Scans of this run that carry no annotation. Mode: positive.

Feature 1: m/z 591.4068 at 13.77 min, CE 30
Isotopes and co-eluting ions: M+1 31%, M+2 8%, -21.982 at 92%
ion at 591.407, 100
ion at 59.050, 1

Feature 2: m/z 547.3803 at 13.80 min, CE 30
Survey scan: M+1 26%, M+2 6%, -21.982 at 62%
ion at 547.381, 100
ion at 60.932, 1

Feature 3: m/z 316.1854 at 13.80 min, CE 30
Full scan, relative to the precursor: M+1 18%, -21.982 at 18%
ion at 316.186, 100
ion at 62.982, 2
ion at 272.197, 1
ion at 77.969, 1
ion at 134.019, 1

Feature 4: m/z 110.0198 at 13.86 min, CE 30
ion at 90.948, 100
ion at 63.160, 98
ion at 70.192, 95

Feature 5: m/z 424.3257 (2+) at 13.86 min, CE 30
ion at 85.101, 100
ion at 71.086, 96
ion at 59.050, 73
ion at 209.102, 58
ion at 267.144, 56
ion at 103.039, 55
ion at 407.300, 53
ion at 163.096, 42
ion at 141.164, 35
ion at 191.091, 28

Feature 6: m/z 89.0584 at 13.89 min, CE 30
ion at 87.004, 100
ion at 72.938, 37
ion at 77.999, 9
ion at 74.998, 9
ion at 86.007, 7
ion at 55.935, 6
ion at 71.941, 6

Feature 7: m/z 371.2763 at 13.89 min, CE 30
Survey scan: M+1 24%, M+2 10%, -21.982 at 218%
ion at 371.277, 100
ion at 371.376, 1
ion at 371.179, 1
ion at 371.199, 1

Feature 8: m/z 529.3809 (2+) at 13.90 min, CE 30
ion at 89.060, 100
ion at 85.101, 70
ion at 133.086, 59
ion at 842.532, 34
ion at 87.044, 30
ion at 177.112, 23
ion at 843.537, 13
ion at 102.068, 12
ion at 141.164, 12
ion at 80.055, 11

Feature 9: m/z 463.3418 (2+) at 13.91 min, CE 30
ion at 89.060, 100
ion at 85.101, 72
ion at 71.086, 70
ion at 133.086, 59
ion at 87.044, 26
ion at 710.450, 18
ion at 177.113, 18
ion at 141.164, 16
ion at 376.238, 15
ion at 73.029, 14

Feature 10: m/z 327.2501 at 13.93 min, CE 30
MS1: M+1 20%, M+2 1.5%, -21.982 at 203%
ion at 327.251, 100
ion at 98.984, 1

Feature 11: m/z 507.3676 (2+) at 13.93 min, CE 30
ion at 89.060, 100
ion at 85.101, 70
ion at 133.086, 59
ion at 71.086, 56
ion at 798.506, 31
ion at 87.044, 24
ion at 177.112, 23
ion at 73.029, 18
ion at 141.164, 14
ion at 102.068, 14

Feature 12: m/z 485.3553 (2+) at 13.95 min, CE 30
ion at 89.060, 100
ion at 85.101, 72
ion at 133.086, 60
ion at 71.086, 59
ion at 754.479, 28
ion at 87.044, 24
ion at 177.112, 23
ion at 73.029, 20
ion at 80.055, 16
ion at 102.068, 14

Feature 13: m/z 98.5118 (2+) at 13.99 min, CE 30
ion at 57.935, 100
ion at 72.938, 87
ion at 81.070, 61
ion at 56.943, 60
ion at 113.964, 30
ion at 90.948, 29
ion at 55.055, 26
ion at 131.975, 24
ion at 116.972, 21
ion at 72.216, 19

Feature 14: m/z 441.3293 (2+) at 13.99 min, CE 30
ion at 89.060, 100
ion at 85.101, 69
ion at 71.086, 66
ion at 133.086, 56
ion at 354.225, 23
ion at 177.112, 22
ion at 73.029, 21
ion at 666.427, 21
ion at 87.044, 21
ion at 325.204, 16

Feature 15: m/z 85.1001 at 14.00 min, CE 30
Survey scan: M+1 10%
ion at 55.519, 100
ion at 65.787, 96
ion at 63.939, 93
ion at 54.717, 92

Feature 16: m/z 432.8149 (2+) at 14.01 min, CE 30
ion at 89.060, 100
ion at 71.086, 64
ion at 85.101, 63
ion at 133.086, 57
ion at 87.044, 29
ion at 115.075, 26
ion at 177.112, 25
ion at 73.029, 23
ion at 80.055, 15
ion at 102.067, 14

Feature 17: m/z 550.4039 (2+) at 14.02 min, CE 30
ion at 117.091, 100
ion at 175.133, 41
ion at 89.060, 27
ion at 233.175, 21
ion at 87.044, 15
ion at 115.075, 15
ion at 792.566, 14
ion at 133.086, 14
ion at 850.607, 13
ion at 101.060, 11

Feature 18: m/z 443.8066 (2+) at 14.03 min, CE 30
ion at 671.382, 100
ion at 85.101, 61
ion at 71.086, 51
ion at 89.060, 31
ion at 672.384, 30
ion at 729.425, 22
ion at 133.086, 21
ion at 365.216, 15
ion at 103.075, 10
ion at 336.194, 10

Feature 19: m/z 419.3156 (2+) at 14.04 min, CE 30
ion at 89.060, 100
ion at 71.086, 72
ion at 85.101, 72
ion at 133.086, 56
ion at 332.212, 28
ion at 177.112, 24
ion at 87.044, 22
ion at 59.050, 21
ion at 622.401, 19
ion at 73.029, 18

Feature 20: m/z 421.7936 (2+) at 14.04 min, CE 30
ion at 627.356, 100
ion at 85.101, 69
ion at 71.086, 67
ion at 685.398, 38
ion at 89.060, 36
ion at 628.361, 28
ion at 133.086, 22
ion at 59.050, 17
ion at 343.203, 13
ion at 217.124, 11

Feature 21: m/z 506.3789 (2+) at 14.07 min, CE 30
ion at 117.091, 100
ion at 175.133, 49
ion at 89.060, 30
ion at 233.175, 25
ion at 87.044, 22
ion at 115.075, 14
ion at 704.518, 11
ion at 99.080, 10
ion at 762.556, 9
ion at 133.086, 9

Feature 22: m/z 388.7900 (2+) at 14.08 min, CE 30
ion at 89.060, 100
ion at 57.071, 58
ion at 133.086, 56
ion at 85.101, 54
ion at 71.086, 53
ion at 97.425, 21
ion at 102.067, 20
ion at 67.823, 20
ion at 177.113, 19
ion at 87.044, 18

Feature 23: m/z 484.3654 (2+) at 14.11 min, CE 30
ion at 117.091, 100
ion at 175.133, 48
ion at 89.060, 28
ion at 233.175, 24
ion at 87.044, 16
ion at 133.086, 15
ion at 467.349, 14
ion at 85.101, 13
ion at 115.075, 13
ion at 291.217, 11

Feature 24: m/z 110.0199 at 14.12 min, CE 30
ion at 69.971, 100
ion at 55.230, 95
ion at 94.745, 95
ion at 84.424, 92
ion at 50.186, 87

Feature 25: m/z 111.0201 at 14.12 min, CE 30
ion at 69.387, 100
ion at 97.425, 79
ion at 103.868, 42

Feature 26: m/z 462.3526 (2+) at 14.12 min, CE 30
ion at 117.091, 100
ion at 175.133, 51
ion at 233.175, 30
ion at 89.060, 23
ion at 87.044, 22
ion at 115.075, 15
ion at 85.101, 15
ion at 291.217, 12
ion at 71.086, 11
ion at 108.086, 10

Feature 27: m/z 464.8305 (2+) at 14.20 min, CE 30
ion at 117.091, 100
ion at 679.461, 73
ion at 81.031, 54
ion at 186.124, 52
ion at 621.418, 46
ion at 175.133, 40
ion at 737.501, 40
ion at 215.145, 30
ion at 244.166, 24
ion at 680.465, 23

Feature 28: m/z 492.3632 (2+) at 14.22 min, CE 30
ion at 89.060, 100
ion at 85.101, 56
ion at 71.086, 53
ion at 133.086, 45
ion at 87.044, 25
ion at 177.112, 17
ion at 68.561, 16
ion at 768.490, 11
ion at 141.163, 11
ion at 73.029, 10

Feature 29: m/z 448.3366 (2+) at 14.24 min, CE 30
ion at 89.060, 100
ion at 85.101, 79
ion at 71.086, 71
ion at 133.086, 58
ion at 87.044, 24
ion at 177.112, 24
ion at 73.029, 17
ion at 67.895, 17
ion at 361.234, 15
ion at 680.441, 14

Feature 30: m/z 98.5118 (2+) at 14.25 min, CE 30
ion at 72.938, 100
ion at 67.856, 99
ion at 57.935, 69
ion at 56.943, 57
ion at 113.964, 21
ion at 90.948, 20
ion at 81.070, 17
ion at 55.055, 14
ion at 180.414, 12
ion at 58.173, 11

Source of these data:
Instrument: Thermo Scientific Q Exactive Plus
